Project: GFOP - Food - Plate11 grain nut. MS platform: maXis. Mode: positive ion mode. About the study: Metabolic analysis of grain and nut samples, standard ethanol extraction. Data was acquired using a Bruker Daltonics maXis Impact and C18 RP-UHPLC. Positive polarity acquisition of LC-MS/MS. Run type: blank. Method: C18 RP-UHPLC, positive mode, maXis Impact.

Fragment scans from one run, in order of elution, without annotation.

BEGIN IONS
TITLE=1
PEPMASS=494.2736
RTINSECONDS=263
89.060 67
385.051 67
491.258 63
494.270 999
END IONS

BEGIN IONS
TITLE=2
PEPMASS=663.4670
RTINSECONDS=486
622.022 102
663.466 999
END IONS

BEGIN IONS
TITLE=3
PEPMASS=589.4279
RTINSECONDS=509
587.555 42
589.427 999
END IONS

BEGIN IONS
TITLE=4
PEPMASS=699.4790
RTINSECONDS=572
265.260 42
337.274 36
577.516 62
599.501 125
600.502 37
601.521 166
602.533 41
603.537 63
699.477 999
END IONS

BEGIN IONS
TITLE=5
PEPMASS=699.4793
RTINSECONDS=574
263.231 46
599.506 109
600.510 62
601.522 127
602.521 59
603.534 90
699.477 999
END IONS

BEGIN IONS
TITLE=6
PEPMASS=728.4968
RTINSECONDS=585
337.110 44
629.484 25
728.496 999
END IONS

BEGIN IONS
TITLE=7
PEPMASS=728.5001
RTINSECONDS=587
337.105 156
338.108 36
728.496 999
END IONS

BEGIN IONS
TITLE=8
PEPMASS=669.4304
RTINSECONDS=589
575.506 43
646.421 80
646.927 40
647.426 65
667.408 88
669.427 999
END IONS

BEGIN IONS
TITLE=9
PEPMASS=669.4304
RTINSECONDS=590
533.334 43
575.498 86
646.441 79
646.929 100
667.407 325
669.431 999
END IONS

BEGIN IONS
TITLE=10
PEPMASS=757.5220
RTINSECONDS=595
184.074 566
755.452 40
757.518 999
END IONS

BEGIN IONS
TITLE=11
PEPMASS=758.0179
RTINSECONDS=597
125.002 30
184.073 437
185.076 25
447.288 30
755.452 61
756.449 62
756.515 87
758.020 999
END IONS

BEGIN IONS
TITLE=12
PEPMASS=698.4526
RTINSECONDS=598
95.083 40
311.299 42
577.522 57
597.487 109
599.505 230
600.510 74
601.522 105
603.530 89
604.534 38
675.446 105
675.950 71
695.475 51
698.450 999
END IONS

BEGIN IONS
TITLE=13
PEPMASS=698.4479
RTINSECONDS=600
137.135 26
337.273 62
384.327 27
575.508 46
577.523 46
597.484 80
598.485 26
599.494 170
600.505 72
601.519 72
602.523 34
603.532 50
675.446 82
675.945 83
676.456 28
698.451 999
END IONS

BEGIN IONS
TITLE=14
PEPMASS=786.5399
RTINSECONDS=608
184.073 675
185.076 47
505.333 24
563.392 19
737.495 19
786.539 999
END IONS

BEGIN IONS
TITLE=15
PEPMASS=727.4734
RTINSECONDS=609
591.370 32
704.476 72
704.977 44
725.501 21
727.472 999
END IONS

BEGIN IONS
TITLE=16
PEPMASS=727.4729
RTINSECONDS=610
87.046 36
704.469 47
704.962 27
705.476 34
727.469 999
END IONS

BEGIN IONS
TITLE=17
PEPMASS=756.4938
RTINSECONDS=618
184.074 185
185.078 25
707.464 30
733.485 51
733.995 37
756.491 999
END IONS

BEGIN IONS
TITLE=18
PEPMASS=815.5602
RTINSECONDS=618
184.035 29
184.073 999
185.077 65
815.556 568
END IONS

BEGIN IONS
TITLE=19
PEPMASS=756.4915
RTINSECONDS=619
184.074 133
475.288 18
591.371 22
733.497 54
733.985 43
734.487 19
756.490 999
END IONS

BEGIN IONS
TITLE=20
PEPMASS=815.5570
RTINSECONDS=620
184.074 831
185.076 22
186.122 22
244.165 19
337.103 54
338.106 24
389.255 18
621.416 21
673.615 36
687.631 25
688.625 21
815.559 999
END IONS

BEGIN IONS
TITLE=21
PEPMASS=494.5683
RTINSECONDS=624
336.798 77
381.800 96
491.299 59
494.567 999
END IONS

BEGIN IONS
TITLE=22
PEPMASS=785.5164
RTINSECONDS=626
184.074 790
185.077 58
762.522 41
785.511 999
END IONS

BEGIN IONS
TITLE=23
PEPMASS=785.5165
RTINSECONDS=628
87.046 18
99.081 20
184.074 376
200.121 21
319.217 17
359.206 16
533.331 16
762.501 21
763.013 42
785.513 999
END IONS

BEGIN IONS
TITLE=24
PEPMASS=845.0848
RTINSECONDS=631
184.074 438
185.072 24
284.816 26
447.282 23
621.430 24
659.599 26
737.508 23
842.666 34
843.561 126
845.083 999
END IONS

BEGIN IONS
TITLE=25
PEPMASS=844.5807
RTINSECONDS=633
175.135 16
184.074 191
185.077 17
186.124 17
563.390 19
621.417 22
737.501 16
842.658 42
844.581 999
END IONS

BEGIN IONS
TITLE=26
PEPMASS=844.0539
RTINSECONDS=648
184.073 82
282.278 18
475.290 17
476.291 17
533.332 23
591.386 24
707.465 22
820.552 17
821.047 20
844.057 999
END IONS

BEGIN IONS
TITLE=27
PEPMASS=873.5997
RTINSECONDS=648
117.092 24
389.256 19
447.294 32
563.372 22
679.451 31
680.457 19
737.494 28
871.622 21
871.741 38
873.601 999
END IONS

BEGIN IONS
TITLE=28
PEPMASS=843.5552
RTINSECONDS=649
117.094 17
184.072 99
229.141 15
417.244 26
475.285 18
533.341 14
649.421 16
707.457 17
765.492 22
820.554 20
821.041 25
821.556 17
823.551 17
841.078 13
841.591 13
843.555 999
END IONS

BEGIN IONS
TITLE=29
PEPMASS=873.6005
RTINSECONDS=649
186.125 21
389.254 22
447.293 28
621.421 25
738.521 30
871.754 42
873.602 999
END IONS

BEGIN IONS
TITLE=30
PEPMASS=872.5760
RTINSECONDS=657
87.047 16
145.087 14
417.246 25
418.249 16
475.286 26
533.329 30
591.374 43
649.424 26
707.449 16
708.461 29
765.491 21
766.509 22
849.568 26
850.084 20
870.091 16
870.602 18
872.575 999
END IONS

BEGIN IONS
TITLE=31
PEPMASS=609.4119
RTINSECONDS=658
310.313 58
607.544 60
609.411 999
END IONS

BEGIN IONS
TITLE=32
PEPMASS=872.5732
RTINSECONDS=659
87.045 24
475.288 33
533.335 20
591.374 26
649.408 17
707.461 23
765.502 23
823.537 19
849.580 19
872.576 999
END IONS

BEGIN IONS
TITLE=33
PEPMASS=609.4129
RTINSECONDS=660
282.281 54
310.312 58
380.246 45
607.532 47
609.414 999
END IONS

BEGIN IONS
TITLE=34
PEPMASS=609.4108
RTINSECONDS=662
607.385 37
607.528 40
609.411 999
END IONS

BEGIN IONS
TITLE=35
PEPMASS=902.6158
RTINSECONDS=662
447.288 24
505.322 27
621.416 32
902.622 999
END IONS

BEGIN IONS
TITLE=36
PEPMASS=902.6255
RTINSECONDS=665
99.081 39
175.135 45
186.128 33
447.291 37
591.368 34
902.620 999
END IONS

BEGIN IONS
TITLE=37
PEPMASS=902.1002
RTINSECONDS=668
87.045 18
157.115 21
200.124 18
417.240 20
475.283 27
533.333 27
591.371 14
649.416 32
707.465 21
765.506 29
766.509 17
898.726 18
899.119 20
899.614 22
900.141 17
902.099 999
END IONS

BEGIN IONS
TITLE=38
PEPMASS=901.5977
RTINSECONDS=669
157.127 20
200.121 19
417.243 24
476.292 16
533.337 17
534.331 19
591.374 32
649.414 22
707.458 20
766.489 15
823.542 19
878.590 15
897.760 18
898.746 16
899.119 24
899.620 39
901.597 999
END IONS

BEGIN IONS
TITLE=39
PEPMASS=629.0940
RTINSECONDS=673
380.243 29
438.793 34
447.290 27
629.095 999
END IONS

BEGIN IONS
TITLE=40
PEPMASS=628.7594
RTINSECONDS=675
467.308 24
505.337 32
625.302 25
625.398 23
628.758 999
END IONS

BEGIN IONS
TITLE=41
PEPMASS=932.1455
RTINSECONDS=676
621.425 26
679.469 40
928.648 39
930.619 654
932.145 999
END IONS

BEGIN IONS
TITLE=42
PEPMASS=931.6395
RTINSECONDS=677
157.119 20
215.144 20
229.142 21
417.252 22
533.331 26
649.417 22
707.466 26
765.494 21
929.155 20
931.634 999
END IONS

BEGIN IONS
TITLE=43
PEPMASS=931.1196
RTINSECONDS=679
200.121 21
206.139 16
417.243 22
475.285 26
533.329 18
591.362 20
649.414 27
765.498 26
881.590 18
928.164 19
928.640 25
931.119 999
END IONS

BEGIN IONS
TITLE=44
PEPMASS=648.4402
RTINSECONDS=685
337.105 51
563.376 28
648.443 999
END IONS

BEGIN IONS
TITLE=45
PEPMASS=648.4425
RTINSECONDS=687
337.112 40
380.247 21
409.272 38
447.292 34
496.835 26
505.333 24
563.381 36
621.417 22
648.439 999
END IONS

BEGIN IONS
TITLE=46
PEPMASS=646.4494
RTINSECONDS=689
288.229 669
322.202 677
337.099 796
447.281 787
525.857 643
632.076 999
END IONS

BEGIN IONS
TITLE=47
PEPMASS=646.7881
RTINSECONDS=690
337.103 626
389.246 650
409.277 721
447.291 793
452.292 602
467.300 943
467.815 999
632.093 634
632.417 801
END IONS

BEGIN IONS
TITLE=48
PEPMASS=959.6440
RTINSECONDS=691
87.044 24
99.084 25
157.122 25
417.242 38
591.374 47
649.412 32
957.155 31
957.648 40
959.637 999
END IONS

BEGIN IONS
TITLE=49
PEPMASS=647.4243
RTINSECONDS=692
87.050 43
337.106 73
409.261 43
447.293 99
467.311 47
481.310 41
496.327 47
563.373 43
632.092 43
632.421 86
632.763 48
647.422 999
END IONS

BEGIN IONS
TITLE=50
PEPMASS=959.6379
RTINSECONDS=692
157.125 24
186.125 22
206.136 24
765.493 25
873.078 24
959.638 999
END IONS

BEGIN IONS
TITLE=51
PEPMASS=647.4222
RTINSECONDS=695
337.106 137
438.292 73
505.342 82
632.757 71
644.608 68
647.428 999
END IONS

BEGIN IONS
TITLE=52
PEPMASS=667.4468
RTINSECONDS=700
409.279 33
667.450 999
END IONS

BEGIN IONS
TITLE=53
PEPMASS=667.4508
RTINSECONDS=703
447.291 23
466.302 15
505.346 19
506.341 14
621.429 15
651.427 13
651.767 17
652.113 28
665.539 15
667.449 999
END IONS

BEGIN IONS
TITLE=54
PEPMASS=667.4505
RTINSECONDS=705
409.266 18
423.271 13
423.768 12
438.292 20
467.308 19
496.324 14
563.364 14
621.417 14
651.435 32
651.770 20
667.451 999
END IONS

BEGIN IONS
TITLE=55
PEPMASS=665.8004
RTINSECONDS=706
175.131 433
351.731 276
409.273 297
438.790 387
447.292 433
496.836 272
505.335 412
525.341 301
563.375 319
621.422 347
651.434 999
651.771 595
652.084 279
663.508 315
END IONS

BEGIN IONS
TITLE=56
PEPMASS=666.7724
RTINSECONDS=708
380.251 83
438.291 57
447.297 90
467.305 44
495.257 56
651.443 48
651.775 66
652.098 66
663.461 47
666.770 999
END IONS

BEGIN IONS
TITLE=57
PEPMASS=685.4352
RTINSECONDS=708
683.450 29
685.438 999
END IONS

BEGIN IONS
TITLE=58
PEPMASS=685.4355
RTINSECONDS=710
667.786 5
685.435 999
END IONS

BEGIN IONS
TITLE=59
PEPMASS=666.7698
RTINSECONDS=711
371.239 54
383.150 81
409.267 55
438.288 59
438.796 66
439.204 318
440.208 111
495.265 999
496.268 481
497.271 164
551.330 784
552.330 318
553.329 85
554.358 58
607.391 323
608.393 210
663.453 171
664.454 114
666.768 398
END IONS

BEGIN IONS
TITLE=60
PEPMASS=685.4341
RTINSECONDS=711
685.435 999
END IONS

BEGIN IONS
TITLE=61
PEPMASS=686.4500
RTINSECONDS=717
670.783 55
671.118 55
686.449 999
END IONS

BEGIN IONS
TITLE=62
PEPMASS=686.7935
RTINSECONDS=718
559.517 40
670.778 43
671.124 56
671.448 25
686.794 999
END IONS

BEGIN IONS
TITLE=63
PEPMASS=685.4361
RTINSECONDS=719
409.272 73
559.504 79
670.777 116
671.116 110
671.444 108
683.427 74
685.431 999
END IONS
